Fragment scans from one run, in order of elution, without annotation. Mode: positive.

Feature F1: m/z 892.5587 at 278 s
MZ | 183.162 | 74.097 | 401.294 | 147.186 | 185.159 | 403.291 | 292.229 | 294.226
Relative intensity | 1.000 | 0.767 | 0.240 | 0.156 | 0.155 | 0.148 | 0.068 | 0.025

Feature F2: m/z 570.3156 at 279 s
MZ | 132.055 | 74.097 | 134.052 | 96.079 | 183.163 | 205.144 | 243.118 | 241.121 | 303.326 | 66.910 | 199.775 | 339.334 | 55.959 | 104.883
Relative intensity | 1.000 | 0.778 | 0.280 | 0.144 | 0.132 | 0.111 | 0.048 | 0.045 | 0.028 | 0.023 | 0.023 | 0.023 | 0.023 | 0.022

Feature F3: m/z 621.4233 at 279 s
MZ | 74.097 | 183.162 | 185.159 | 147.186 | 57.071
Relative intensity | 1.000 | 0.491 | 0.124 | 0.087 | 0.011

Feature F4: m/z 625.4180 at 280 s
MZ | 74.097 | 185.159 | 183.162 | 147.186 | 75.100 | 184.166 | 303.319 | 57.071 | 186.163
Relative intensity | 1.000 | 0.380 | 0.244 | 0.090 | 0.027 | 0.022 | 0.016 | 0.013 | 0.011

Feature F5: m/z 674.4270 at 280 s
MZ | 74.097 | 183.162 | 185.159 | 147.185 | 303.328 | 59.050 | 57.071 | 320.347
Relative intensity | 1.000 | 0.851 | 0.155 | 0.134 | 0.062 | 0.016 | 0.016 | 0.014

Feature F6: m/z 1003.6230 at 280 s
MZ | 183.162 | 74.097 | 403.291 | 401.294 | 185.159 | 147.186 | 292.227 | 405.289 | 303.314 | 184.165 | 294.224 | 118.969 | 74.882 | 79.009 | 548.153 | 199.178 | 135.970 | 84.940
Relative intensity | 1.000 | 0.566 | 0.262 | 0.261 | 0.256 | 0.115 | 0.055 | 0.045 | 0.029 | 0.027 | 0.026 | 0.019 | 0.018 | 0.018 | 0.018 | 0.018 | 0.017 | 0.017

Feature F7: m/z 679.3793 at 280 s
MZ | 132.055 | 74.097 | 134.052 | 183.162 | 205.144 | 241.121 | 96.079 | 185.160 | 350.186 | 352.184 | 243.119 | 147.186 | 303.329 | 293.930 | 207.143
Relative intensity | 1.000 | 0.638 | 0.193 | 0.187 | 0.166 | 0.121 | 0.091 | 0.081 | 0.073 | 0.071 | 0.049 | 0.037 | 0.024 | 0.015 | 0.014

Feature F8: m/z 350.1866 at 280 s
MZ | 74.097 | 132.055 | 96.079 | 314.302 | 57.071
Relative intensity | 1.000 | 0.600 | 0.147 | 0.082 | 0.064

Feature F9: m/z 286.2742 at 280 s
MZ | 268.264 | 87.045 | 286.277 | 226.253 | 100.076 | 86.061 | 57.071 | 71.086 | 85.102 | 219.797 | 118.087 | 58.066 | 104.071 | 70.066 | 226.228 | 244.264 | 120.081 | 240.139
Relative intensity | 1.000 | 0.562 | 0.517 | 0.317 | 0.223 | 0.155 | 0.142 | 0.097 | 0.052 | 0.038 | 0.038 | 0.038 | 0.031 | 0.021 | 0.019 | 0.018 | 0.017 | 0.015

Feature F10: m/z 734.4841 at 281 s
MZ | 74.097 | 183.162 | 185.159 | 147.186 | 294.225 | 59.050 | 184.166 | 75.100 | 403.294 | 186.163 | 303.326 | 292.228 | 405.289 | 296.222
Relative intensity | 1.000 | 0.524 | 0.475 | 0.132 | 0.036 | 0.030 | 0.029 | 0.023 | 0.019 | 0.015 | 0.014 | 0.013 | 0.013 | 0.010

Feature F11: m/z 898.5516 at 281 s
MZ | 74.097 | 183.162 | 185.159 | 147.185 | 403.292 | 405.289 | 219.219 | 184.165 | 294.225 | 75.100 | 407.286 | 401.295 | 186.162 | 132.054 | 277.693 | 762.810 | 155.189 | 148.188
Relative intensity | 1.000 | 0.704 | 0.618 | 0.214 | 0.196 | 0.172 | 0.127 | 0.068 | 0.060 | 0.047 | 0.041 | 0.033 | 0.032 | 0.028 | 0.028 | 0.028 | 0.028 | 0.027

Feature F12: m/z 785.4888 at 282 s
MZ | 74.097 | 183.162 | 185.160 | 147.185 | 403.291 | 294.225 | 401.293 | 292.228 | 184.166 | 195.976 | 213.884
Relative intensity | 1.000 | 0.835 | 0.355 | 0.161 | 0.105 | 0.052 | 0.040 | 0.034 | 0.021 | 0.019 | 0.018

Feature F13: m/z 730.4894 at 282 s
MZ | 74.097 | 183.162 | 185.159 | 147.186 | 292.228 | 403.291 | 401.296 | 294.224 | 184.166 | 57.071
Relative intensity | 1.000 | 0.833 | 0.163 | 0.133 | 0.040 | 0.025 | 0.021 | 0.017 | 0.011 | 0.011

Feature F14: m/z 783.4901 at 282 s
MZ | 183.162 | 74.097 | 185.159 | 147.186 | 292.228 | 401.293 | 403.289 | 303.341 | 57.071 | 294.225 | 469.010 | 58.042
Relative intensity | 1.000 | 0.859 | 0.160 | 0.145 | 0.077 | 0.069 | 0.062 | 0.034 | 0.023 | 0.020 | 0.018 | 0.017

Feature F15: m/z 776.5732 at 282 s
MZ | 59.050 | 117.091 | 74.097 | 57.034 | 229.109 | 224.220 | 61.933
Relative intensity | 1.000 | 0.197 | 0.193 | 0.060 | 0.052 | 0.041 | 0.035

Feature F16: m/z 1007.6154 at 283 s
MZ | 183.162 | 74.097 | 185.159 | 403.294 | 405.287 | 147.186 | 401.295 | 833.871 | 667.325 | 267.315 | 118.984 | 405.234 | 142.971 | 484.439
Relative intensity | 1.000 | 0.985 | 0.678 | 0.418 | 0.341 | 0.165 | 0.124 | 0.070 | 0.069 | 0.066 | 0.065 | 0.064 | 0.062 | 0.060

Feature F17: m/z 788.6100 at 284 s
MZ | 74.097 | 132.055 | 59.050 | 183.162 | 57.071 | 185.159 | 220.213 | 350.187 | 147.186 | 117.092 | 205.145 | 186.161 | 75.100 | 352.185 | 740.522 | 451.149 | 134.053 | 67.987
Relative intensity | 1.000 | 0.244 | 0.166 | 0.143 | 0.086 | 0.075 | 0.064 | 0.062 | 0.051 | 0.051 | 0.051 | 0.041 | 0.037 | 0.037 | 0.032 | 0.030 | 0.028 | 0.027

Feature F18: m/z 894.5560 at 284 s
MZ | 183.162 | 74.097 | 185.159 | 403.291 | 147.186 | 401.294 | 292.228 | 294.225 | 405.288 | 184.166 | 75.100
Relative intensity | 1.000 | 0.799 | 0.318 | 0.228 | 0.164 | 0.145 | 0.069 | 0.056 | 0.053 | 0.031 | 0.012

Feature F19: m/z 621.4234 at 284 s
MZ | 74.097 | 183.162 | 185.159 | 147.186 | 57.071
Relative intensity | 1.000 | 0.506 | 0.127 | 0.089 | 0.014

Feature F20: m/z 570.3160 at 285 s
MZ | 132.055 | 74.097 | 134.052 | 96.079 | 205.145 | 183.162 | 241.122 | 243.119 | 217.277 | 147.987 | 67.980 | 372.351 | 83.933 | 207.140
Relative intensity | 1.000 | 0.770 | 0.237 | 0.126 | 0.105 | 0.091 | 0.051 | 0.038 | 0.025 | 0.022 | 0.022 | 0.022 | 0.020 | 0.019

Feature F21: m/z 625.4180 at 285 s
MZ | 74.097 | 185.159 | 183.163 | 147.186 | 75.100 | 184.165 | 186.162 | 303.315 | 303.348 | 57.071
Relative intensity | 1.000 | 0.406 | 0.282 | 0.096 | 0.035 | 0.019 | 0.016 | 0.013 | 0.013 | 0.011

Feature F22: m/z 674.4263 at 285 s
MZ | 74.097 | 183.162 | 185.159 | 147.186 | 303.331 | 401.295 | 292.225 | 80.949 | 124.987
Relative intensity | 1.000 | 0.875 | 0.168 | 0.134 | 0.056 | 0.020 | 0.020 | 0.018 | 0.015

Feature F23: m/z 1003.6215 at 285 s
MZ | 183.162 | 74.097 | 403.291 | 185.159 | 401.294 | 147.186 | 292.229 | 294.224 | 405.288 | 184.165 | 224.840 | 529.715 | 250.884 | 161.211 | 160.942
Relative intensity | 1.000 | 0.647 | 0.293 | 0.281 | 0.254 | 0.158 | 0.081 | 0.057 | 0.039 | 0.025 | 0.024 | 0.015 | 0.015 | 0.014 | 0.014

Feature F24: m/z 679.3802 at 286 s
MZ | 132.055 | 74.097 | 183.163 | 134.052 | 205.144 | 241.121 | 96.079 | 350.188 | 243.117 | 352.185 | 185.160 | 207.140 | 147.186 | 184.167 | 496.410 | 594.195 | 511.715 | 294.157
Relative intensity | 1.000 | 0.654 | 0.219 | 0.202 | 0.171 | 0.140 | 0.086 | 0.076 | 0.071 | 0.066 | 0.038 | 0.034 | 0.028 | 0.019 | 0.015 | 0.014 | 0.014 | 0.014

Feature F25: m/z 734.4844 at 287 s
MZ | 74.097 | 183.162 | 185.159 | 147.186 | 294.225 | 184.166 | 75.100 | 405.289 | 403.292 | 186.163 | 57.071 | 292.227
Relative intensity | 1.000 | 0.515 | 0.489 | 0.129 | 0.038 | 0.032 | 0.026 | 0.020 | 0.018 | 0.017 | 0.012 | 0.011

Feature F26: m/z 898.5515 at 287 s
MZ | 74.097 | 185.159 | 183.162 | 405.288 | 147.186 | 403.292 | 221.176 | 294.225 | 75.100 | 132.055 | 184.166 | 407.285 | 296.221 | 781.888 | 842.967 | 201.205 | 257.897 | 401.295
Relative intensity | 1.000 | 0.750 | 0.723 | 0.211 | 0.188 | 0.179 | 0.076 | 0.051 | 0.044 | 0.043 | 0.037 | 0.036 | 0.032 | 0.031 | 0.031 | 0.030 | 0.028 | 0.027

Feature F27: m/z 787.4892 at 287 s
MZ | 74.097 | 183.162 | 185.159 | 147.185 | 405.289 | 403.288 | 294.225 | 273.715 | 186.860 | 132.056 | 237.811 | 584.806
Relative intensity | 1.000 | 0.750 | 0.494 | 0.135 | 0.077 | 0.058 | 0.039 | 0.037 | 0.037 | 0.036 | 0.035 | 0.035

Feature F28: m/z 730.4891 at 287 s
MZ | 74.097 | 183.162 | 185.159 | 147.186 | 292.228 | 403.291 | 401.294 | 294.225 | 57.071 | 184.166
Relative intensity | 1.000 | 0.856 | 0.167 | 0.126 | 0.042 | 0.023 | 0.021 | 0.019 | 0.013 | 0.012

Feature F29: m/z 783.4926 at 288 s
MZ | 183.162 | 74.097 | 185.160 | 147.186 | 401.293 | 219.160 | 403.291 | 292.228 | 303.336 | 294.224 | 668.453 | 153.028 | 336.757 | 87.882 | 134.065
Relative intensity | 1.000 | 0.915 | 0.143 | 0.139 | 0.109 | 0.100 | 0.082 | 0.080 | 0.033 | 0.031 | 0.021 | 0.020 | 0.019 | 0.018 | 0.018

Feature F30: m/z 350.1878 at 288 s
MZ | 74.097 | 132.055 | 304.170 | 96.079 | 220.962 | 314.304 | 248.108 | 303.336 | 244.262 | 223.117 | 85.121
Relative intensity | 1.000 | 0.670 | 0.254 | 0.188 | 0.114 | 0.107 | 0.084 | 0.076 | 0.056 | 0.047 | 0.044

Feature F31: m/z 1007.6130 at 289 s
MZ | 183.162 | 74.097 | 185.160 | 403.293 | 405.289 | 147.186 | 220.227 | 220.202 | 294.226 | 401.296 | 606.697 | 322.729 | 119.063 | 80.970
Relative intensity | 1.000 | 0.883 | 0.681 | 0.425 | 0.247 | 0.189 | 0.129 | 0.124 | 0.073 | 0.070 | 0.065 | 0.054 | 0.053 | 0.048

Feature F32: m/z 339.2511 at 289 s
MZ | 339.250 | 108.949 | 303.324 | 67.964 | 247.090 | 57.070 | 66.972
Relative intensity | 1.000 | 0.047 | 0.037 | 0.037 | 0.036 | 0.030 | 0.030

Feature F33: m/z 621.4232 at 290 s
MZ | 74.097 | 183.162 | 185.159 | 147.186 | 57.071
Relative intensity | 1.000 | 0.516 | 0.127 | 0.094 | 0.013

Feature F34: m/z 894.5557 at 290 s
MZ | 183.162 | 74.097 | 185.159 | 403.291 | 147.186 | 401.294 | 292.228 | 294.225 | 405.288 | 218.007 | 184.166 | 402.296 | 303.324 | 75.101
Relative intensity | 1.000 | 0.908 | 0.329 | 0.235 | 0.171 | 0.160 | 0.066 | 0.046 | 0.039 | 0.038 | 0.029 | 0.015 | 0.011 | 0.010

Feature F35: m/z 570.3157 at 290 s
MZ | 132.055 | 74.097 | 134.052 | 96.079 | 183.162 | 205.144 | 241.121 | 243.118 | 303.319 | 147.186 | 185.160 | 269.701
Relative intensity | 1.000 | 0.832 | 0.234 | 0.132 | 0.108 | 0.066 | 0.065 | 0.046 | 0.037 | 0.031 | 0.027 | 0.023

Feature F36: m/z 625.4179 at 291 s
MZ | 74.097 | 185.159 | 183.162 | 147.185 | 75.100 | 57.071 | 184.166 | 186.164 | 303.315
Relative intensity | 1.000 | 0.379 | 0.232 | 0.086 | 0.032 | 0.016 | 0.014 | 0.014 | 0.011

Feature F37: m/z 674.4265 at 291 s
MZ | 74.097 | 183.162 | 185.159 | 147.186 | 199.170 | 292.228 | 303.345 | 303.306 | 294.226 | 184.166 | 89.060 | 67.925 | 624.161 | 106.003 | 63.998
Relative intensity | 1.000 | 0.791 | 0.173 | 0.127 | 0.107 | 0.052 | 0.034 | 0.032 | 0.023 | 0.018 | 0.018 | 0.018 | 0.017 | 0.016 | 0.015

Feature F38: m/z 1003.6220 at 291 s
MZ | 183.162 | 74.097 | 403.292 | 185.160 | 401.294 | 147.186 | 405.288 | 292.228 | 303.317 | 184.166 | 294.223 | 403.238 | 402.295 | 169.877 | 189.794 | 527.837 | 313.691 | 113.059
Relative intensity | 1.000 | 0.561 | 0.329 | 0.260 | 0.259 | 0.148 | 0.053 | 0.046 | 0.034 | 0.030 | 0.028 | 0.025 | 0.020 | 0.019 | 0.019 | 0.018 | 0.018 | 0.017

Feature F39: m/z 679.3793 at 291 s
MZ | 132.055 | 74.097 | 134.052 | 183.162 | 205.145 | 241.121 | 350.188 | 96.079 | 352.181 | 185.160 | 147.186 | 243.119 | 207.142 | 238.033 | 223.181 | 139.873 | 280.196 | 194.924
Relative intensity | 1.000 | 0.604 | 0.216 | 0.209 | 0.166 | 0.117 | 0.078 | 0.076 | 0.072 | 0.056 | 0.055 | 0.045 | 0.024 | 0.018 | 0.016 | 0.015 | 0.013 | 0.013

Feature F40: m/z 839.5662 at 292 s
MZ | 839.571 | 183.163 | 74.097 | 303.332 | 147.186 | 185.160 | 230.787 | 197.131 | 476.256 | 159.867
Relative intensity | 1.000 | 0.311 | 0.244 | 0.096 | 0.050 | 0.050 | 0.035 | 0.028 | 0.028 | 0.026

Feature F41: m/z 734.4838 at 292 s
MZ | 74.097 | 183.162 | 185.159 | 147.186 | 294.225 | 184.166 | 75.100 | 403.292 | 186.163 | 405.286 | 57.071 | 296.223
Relative intensity | 1.000 | 0.503 | 0.476 | 0.127 | 0.038 | 0.033 | 0.028 | 0.019 | 0.018 | 0.016 | 0.014 | 0.014

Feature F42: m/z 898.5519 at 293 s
MZ | 74.097 | 183.162 | 185.159 | 405.289 | 403.289 | 147.186 | 294.226 | 186.163 | 184.165 | 75.100 | 376.287 | 126.899 | 84.033
Relative intensity | 1.000 | 0.701 | 0.636 | 0.210 | 0.185 | 0.170 | 0.060 | 0.051 | 0.050 | 0.046 | 0.026 | 0.025 | 0.025

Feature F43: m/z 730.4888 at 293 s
MZ | 74.097 | 183.162 | 185.159 | 147.186 | 292.228 | 403.291 | 401.294 | 294.225 | 184.166 | 57.071
Relative intensity | 1.000 | 0.849 | 0.167 | 0.136 | 0.041 | 0.025 | 0.023 | 0.018 | 0.013 | 0.011

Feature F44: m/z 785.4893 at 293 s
MZ | 74.097 | 183.163 | 185.160 | 147.186 | 403.291 | 292.228 | 294.224 | 401.295 | 184.165 | 648.845 | 138.836
Relative intensity | 1.000 | 0.916 | 0.336 | 0.134 | 0.116 | 0.048 | 0.041 | 0.038 | 0.027 | 0.025 | 0.024

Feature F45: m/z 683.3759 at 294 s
MZ | 74.097 | 134.052 | 132.055 | 183.162 | 243.118 | 185.159 | 96.079 | 207.141 | 205.144 | 354.181 | 303.325 | 586.900 | 352.183 | 470.471 | 77.890 | 245.115 | 101.858 | 325.220
Relative intensity | 1.000 | 0.978 | 0.885 | 0.264 | 0.222 | 0.202 | 0.180 | 0.146 | 0.144 | 0.096 | 0.075 | 0.074 | 0.071 | 0.070 | 0.068 | 0.064 | 0.061 | 0.061

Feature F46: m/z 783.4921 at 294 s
MZ | 183.162 | 74.097 | 147.186 | 185.159 | 292.229 | 401.292 | 403.290 | 303.327 | 294.227 | 134.142 | 509.777 | 200.857 | 399.740 | 196.016
Relative intensity | 1.000 | 0.783 | 0.153 | 0.120 | 0.081 | 0.074 | 0.072 | 0.057 | 0.034 | 0.021 | 0.021 | 0.017 | 0.016 | 0.016

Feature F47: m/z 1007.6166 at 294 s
MZ | 74.097 | 183.163 | 185.159 | 403.291 | 405.287 | 147.186 | 401.294 | 184.165 | 221.754 | 294.228 | 75.100 | 808.708 | 107.057 | 145.010
Relative intensity | 1.000 | 0.835 | 0.684 | 0.403 | 0.268 | 0.229 | 0.130 | 0.095 | 0.085 | 0.084 | 0.074 | 0.069 | 0.067 | 0.053

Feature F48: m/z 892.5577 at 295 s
MZ | 183.162 | 74.097 | 401.294 | 147.186 | 403.292 | 185.159 | 292.228 | 294.226 | 401.354
Relative intensity | 1.000 | 0.789 | 0.229 | 0.155 | 0.137 | 0.135 | 0.078 | 0.023 | 0.016

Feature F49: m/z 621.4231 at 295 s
MZ | 74.097 | 183.162 | 185.159 | 147.186 | 57.071
Relative intensity | 1.000 | 0.507 | 0.121 | 0.087 | 0.012

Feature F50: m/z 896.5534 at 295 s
MZ | 74.097 | 183.162 | 185.159 | 403.291 | 147.186 | 405.288 | 401.294 | 294.227 | 292.228 | 184.165 | 75.100 | 407.286 | 186.163 | 254.940 | 100.122 | 361.320 | 78.102
Relative intensity | 1.000 | 0.931 | 0.575 | 0.238 | 0.200 | 0.129 | 0.077 | 0.075 | 0.048 | 0.040 | 0.025 | 0.015 | 0.015 | 0.011 | 0.011 | 0.010 | 0.010

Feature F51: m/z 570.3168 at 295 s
MZ | 132.055 | 74.097 | 134.052 | 96.079 | 205.145 | 183.162 | 241.121 | 59.050 | 207.141 | 185.160 | 147.185 | 57.071 | 112.045
Relative intensity | 1.000 | 0.780 | 0.216 | 0.114 | 0.101 | 0.090 | 0.059 | 0.042 | 0.032 | 0.026 | 0.022 | 0.020 | 0.018

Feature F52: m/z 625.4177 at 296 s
MZ | 74.097 | 185.159 | 183.162 | 147.186 | 75.100 | 184.166 | 303.327 | 57.071
Relative intensity | 1.000 | 0.379 | 0.273 | 0.090 | 0.026 | 0.022 | 0.020 | 0.018

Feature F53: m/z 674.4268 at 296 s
MZ | 74.097 | 183.162 | 185.160 | 147.186 | 183.135 | 292.228 | 433.510
Relative intensity | 1.000 | 0.775 | 0.172 | 0.140 | 0.028 | 0.026 | 0.021

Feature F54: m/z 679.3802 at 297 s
MZ | 132.055 | 74.097 | 183.162 | 134.052 | 205.145 | 241.121 | 96.079 | 352.182 | 243.118 | 350.189 | 185.159 | 147.186 | 303.316 | 207.141 | 303.354 | 75.100 | 538.678 | 184.165
Relative intensity | 1.000 | 0.800 | 0.251 | 0.195 | 0.165 | 0.124 | 0.085 | 0.081 | 0.069 | 0.062 | 0.053 | 0.049 | 0.041 | 0.028 | 0.026 | 0.016 | 0.014 | 0.014

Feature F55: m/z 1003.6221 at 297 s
MZ | 183.162 | 74.097 | 403.292 | 185.159 | 401.294 | 147.186 | 292.226 | 405.287 | 294.225 | 955.692 | 217.124 | 184.166 | 499.346 | 214.149
Relative intensity | 1.000 | 0.601 | 0.286 | 0.275 | 0.263 | 0.145 | 0.057 | 0.045 | 0.040 | 0.017 | 0.015 | 0.015 | 0.015 | 0.014

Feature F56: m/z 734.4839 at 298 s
MZ | 74.097 | 183.162 | 185.159 | 147.186 | 294.225 | 184.166 | 75.100 | 217.836 | 403.291 | 186.162 | 405.291 | 296.223 | 292.227
Relative intensity | 1.000 | 0.537 | 0.507 | 0.129 | 0.043 | 0.034 | 0.028 | 0.019 | 0.017 | 0.017 | 0.017 | 0.012 | 0.011

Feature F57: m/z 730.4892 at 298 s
MZ | 74.097 | 183.162 | 185.159 | 147.186 | 292.229 | 401.294 | 403.291 | 294.225 | 184.166
Relative intensity | 1.000 | 0.846 | 0.164 | 0.124 | 0.035 | 0.021 | 0.020 | 0.018 | 0.012

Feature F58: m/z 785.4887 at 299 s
MZ | 74.097 | 183.162 | 185.159 | 147.186 | 403.290 | 219.821 | 292.227 | 401.290 | 294.225 | 403.220 | 212.122 | 229.755 | 90.958
Relative intensity | 1.000 | 0.917 | 0.318 | 0.188 | 0.121 | 0.091 | 0.056 | 0.049 | 0.037 | 0.027 | 0.024 | 0.023 | 0.022

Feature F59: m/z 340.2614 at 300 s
MZ | 74.097 | 98.985 | 57.071 | 155.046 | 211.109 | 220.002 | 116.995 | 200.943 | 213.000
Relative intensity | 1.000 | 0.454 | 0.136 | 0.073 | 0.048 | 0.039 | 0.012 | 0.012 | 0.011

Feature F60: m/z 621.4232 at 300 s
MZ | 74.097 | 183.162 | 185.159 | 147.186 | 57.071
Relative intensity | 1.000 | 0.497 | 0.118 | 0.091 | 0.013

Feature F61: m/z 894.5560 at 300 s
MZ | 183.162 | 74.097 | 185.159 | 403.291 | 147.186 | 401.294 | 292.228 | 405.286 | 294.225 | 184.165 | 303.351 | 303.311 | 75.100
Relative intensity | 1.000 | 0.918 | 0.326 | 0.241 | 0.177 | 0.141 | 0.069 | 0.053 | 0.040 | 0.027 | 0.015 | 0.015 | 0.012

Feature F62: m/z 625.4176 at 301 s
MZ | 74.097 | 185.159 | 183.162 | 147.186 | 75.100 | 184.165 | 57.070 | 303.319 | 186.162
Relative intensity | 1.000 | 0.354 | 0.249 | 0.087 | 0.026 | 0.020 | 0.018 | 0.012 | 0.012

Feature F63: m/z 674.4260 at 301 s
MZ | 74.097 | 183.162 | 185.159 | 147.186 | 303.330 | 75.100 | 401.298 | 80.948 | 456.908 | 169.904
Relative intensity | 1.000 | 0.645 | 0.123 | 0.094 | 0.059 | 0.032 | 0.023 | 0.023 | 0.018 | 0.018

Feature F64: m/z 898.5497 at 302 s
MZ | 74.097 | 185.159 | 183.162 | 403.292 | 147.185 | 405.287 | 294.226 | 184.166 | 303.317 | 186.161 | 132.055 | 75.100 | 401.292 | 232.819 | 75.025 | 745.475 | 594.737 | 308.242
Relative intensity | 1.000 | 0.776 | 0.744 | 0.234 | 0.171 | 0.168 | 0.055 | 0.054 | 0.054 | 0.051 | 0.043 | 0.042 | 0.042 | 0.035 | 0.035 | 0.032 | 0.031 | 0.030

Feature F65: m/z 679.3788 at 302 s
MZ | 132.055 | 74.097 | 183.163 | 134.052 | 205.144 | 241.121 | 96.079 | 352.184 | 350.186 | 243.118 | 185.159 | 147.185 | 207.141 | 186.160 | 193.819 | 498.651 | 139.131
Relative intensity | 1.000 | 0.666 | 0.205 | 0.184 | 0.121 | 0.110 | 0.078 | 0.071 | 0.062 | 0.058 | 0.058 | 0.041 | 0.032 | 0.021 | 0.015 | 0.014 | 0.014

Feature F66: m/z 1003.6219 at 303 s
MZ | 183.162 | 74.097 | 403.291 | 185.159 | 401.294 | 147.186 | 292.228 | 294.224 | 405.284 | 733.971 | 184.165 | 279.136 | 726.148 | 736.042 | 764.020 | 454.410 | 346.014 | 695.693
Relative intensity | 1.000 | 0.681 | 0.298 | 0.289 | 0.266 | 0.125 | 0.058 | 0.045 | 0.037 | 0.024 | 0.022 | 0.021 | 0.020 | 0.020 | 0.019 | 0.019 | 0.019 | 0.018

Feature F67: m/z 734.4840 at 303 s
MZ | 74.097 | 183.162 | 185.159 | 147.186 | 294.225 | 184.166 | 75.100 | 405.290 | 186.163 | 59.050 | 292.229 | 403.291 | 296.222 | 57.071
Relative intensity | 1.000 | 0.526 | 0.500 | 0.131 | 0.040 | 0.030 | 0.023 | 0.018 | 0.016 | 0.015 | 0.014 | 0.013 | 0.013 | 0.011

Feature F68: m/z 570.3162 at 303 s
MZ | 132.055 | 74.097 | 134.052 | 96.079 | 183.162 | 205.145 | 241.120 | 243.117 | 185.159 | 207.140 | 147.186 | 57.071 | 294.699 | 303.342 | 517.650 | 441.728
Relative intensity | 1.000 | 0.699 | 0.226 | 0.124 | 0.122 | 0.087 | 0.051 | 0.031 | 0.029 | 0.027 | 0.023 | 0.021 | 0.021 | 0.020 | 0.019 | 0.019

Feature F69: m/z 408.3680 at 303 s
MZ | 74.097 | 266.059 | 303.330 | 57.071 | 106.065 | 290.338
Relative intensity | 1.000 | 0.152 | 0.117 | 0.060 | 0.055 | 0.043

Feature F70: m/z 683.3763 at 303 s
MZ | 132.055 | 74.097 | 134.052 | 183.162 | 243.118 | 96.079 | 205.143 | 185.159 | 352.184 | 147.185 | 354.177 | 241.121 | 207.141 | 245.117 | 260.824 | 308.864 | 132.828 | 498.069
Relative intensity | 1.000 | 0.966 | 0.958 | 0.196 | 0.169 | 0.146 | 0.130 | 0.129 | 0.128 | 0.091 | 0.089 | 0.076 | 0.076 | 0.070 | 0.065 | 0.061 | 0.059 | 0.058

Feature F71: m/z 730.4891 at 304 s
MZ | 74.097 | 183.162 | 185.159 | 147.186 | 292.228 | 401.294 | 294.225 | 403.292 | 57.071 | 184.166
Relative intensity | 1.000 | 0.860 | 0.179 | 0.133 | 0.041 | 0.022 | 0.020 | 0.018 | 0.014 | 0.012

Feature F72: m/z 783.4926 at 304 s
MZ | 74.097 | 183.162 | 185.159 | 147.186 | 401.293 | 292.228 | 403.290 | 75.100 | 294.226 | 269.758 | 229.129 | 526.846 | 91.935 | 506.674 | 129.004
Relative intensity | 1.000 | 0.902 | 0.141 | 0.130 | 0.114 | 0.075 | 0.074 | 0.036 | 0.025 | 0.018 | 0.017 | 0.017 | 0.017 | 0.017 | 0.015

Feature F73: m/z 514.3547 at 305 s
MZ | 74.097 | 183.162 | 185.159 | 147.185 | 402.491 | 295.714 | 153.826 | 441.304 | 307.275
Relative intensity | 1.000 | 0.166 | 0.134 | 0.056 | 0.020 | 0.019 | 0.018 | 0.018 | 0.017

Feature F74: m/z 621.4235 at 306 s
MZ | 74.097 | 183.162 | 185.159 | 147.186 | 57.071
Relative intensity | 1.000 | 0.506 | 0.131 | 0.095 | 0.014

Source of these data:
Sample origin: Bacillus subtilis
Run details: treatment: sulfamethoxazole
Title: ChemProp2-Xenobiotic Metabolism
